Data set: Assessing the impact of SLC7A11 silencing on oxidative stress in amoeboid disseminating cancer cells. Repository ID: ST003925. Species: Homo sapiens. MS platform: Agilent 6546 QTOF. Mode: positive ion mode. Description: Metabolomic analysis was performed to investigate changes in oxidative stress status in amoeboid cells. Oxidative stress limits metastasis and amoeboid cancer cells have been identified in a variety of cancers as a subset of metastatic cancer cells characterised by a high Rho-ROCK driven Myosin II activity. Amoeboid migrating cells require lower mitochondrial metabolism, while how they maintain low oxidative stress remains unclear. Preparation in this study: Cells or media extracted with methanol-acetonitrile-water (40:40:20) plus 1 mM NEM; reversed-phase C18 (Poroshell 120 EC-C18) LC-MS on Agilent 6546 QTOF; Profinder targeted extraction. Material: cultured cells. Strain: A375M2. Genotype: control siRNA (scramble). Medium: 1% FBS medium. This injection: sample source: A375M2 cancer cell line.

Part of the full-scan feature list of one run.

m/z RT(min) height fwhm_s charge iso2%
165.054 19.63 4.3e3 7 - -
672.522 19.63 3.7e3 31 - -
483.412 19.63 3.5e3 6 - -
755.541 19.63 2.6e3 12 - -
942.653 19.65 6.3e3 7 - -
479.833 19.65 4.7e3 12 - -
361.345 19.65 4.1e3 21 - -
651.274 19.65 3.7e3 6 - -
814.568 19.65 3.5e3 15 - -
728.499 19.65 3.3e3 11 - -
957.601 19.65 2.8e3 7 - -
301.176 19.65 2.8e3 11 - -
657.362 19.65 2.7e3 41 - -
813.555 19.67 3.7e3 8 - -
569.403 19.67 3.3e3 23 - -
284.330 19.67 2.6e3 6 - -
936.679 19.68 6.5e3 11 - -
787.619 19.68 5.6e3 5 - -
568.364 19.68 3.7e3 8 - -
407.330 19.68 3.6e3 19 - -
957.616 19.68 2.6e3 4 - -
877.575 19.70 4.6e3 15 - -
563.382 19.70 4.2e3 20 - -
930.245 19.70 4.2e3 7 - -
430.387 19.70 4.1e3 19 - -
277.214 19.70 2.7e3 6 - -
1084.845 19.72 3.5e3 5 - -
312.314 19.72 3.1e3 79 - -
375.249 19.72 3.1e3 8 - -
369.260 19.72 2.9e3 17 - -
678.485 19.72 2.9e3 5 - -
321.203 19.72 2.8e3 41 - -
515.428 19.72 2.7e3 9 - -
755.534 19.73 4.3e3 35 1 -
393.219 19.73 3.1e3 10 - -
383.275 19.73 2.8e3 6 - -
353.354 19.73 2.6e3 12 - -
460.299 19.75 5.4e3 12 - -
784.583 19.75 4.7e3 7 - -
567.403 19.75 3.5e3 29 - -
408.307 19.75 3.2e3 11 - -
495.450 19.77 4.5e3 4 - -
781.557 19.77 3.3e3 14 - -
419.275 19.77 2.7e3 15 - -
379.245 19.77 2.6e3 6 - -
913.577 19.78 4.2e3 11 - -
389.171 19.78 3.4e3 8 - -
299.197 19.78 3.3e3 8 - -
489.337 19.78 3.1e3 7 - -
414.267 19.78 2.9e3 8 - -
926.642 19.78 2.9e3 7 - -
361.233 19.78 2.6e3 24 - -
421.217 19.80 5.2e3 4 - -
493.349 19.80 3.7e3 17 - -
701.388 19.80 3.0e3 15 - -
795.562 19.80 3.0e3 31 - -
774.658 19.80 2.6e3 9 - -
913.586 19.82 3.8e3 12 - -
207.172 19.82 3.5e3 13 - -
899.600 19.82 3.1e3 7 - -
371.313 19.82 3.0e3 14 - -
409.234 19.82 2.8e3 12 - -
794.599 19.82 2.6e3 10 - -
793.556 19.82 2.6e3 15 - -
262.142 19.83 4.2e3 4 - -
329.210 19.83 3.3e3 50 - -
585.373 19.83 3.3e3 16 - -
1087.809 19.83 2.5e3 11 - -
584.471 19.85 4.8e3 19 - -
318.239 19.85 4.3e3 10 - -
923.692 19.85 3.1e3 11 - -
231.169 19.87 3.4e3 16 - -
1131.752 19.87 3.3e3 6 - -
311.184 19.87 2.6e3 14 - -
379.206 19.87 2.5e3 7 - -
870.558 19.88 3.2e3 6 - -
851.653 19.88 3.0e3 7 - -
870.549 19.88 2.5e3 8 - -
215.142 19.90 4.5e3 5 - -
679.270 19.90 2.9e3 4 - -
335.180 19.90 2.7e3 5 - -
405.259 19.92 2.6e3 7 - -
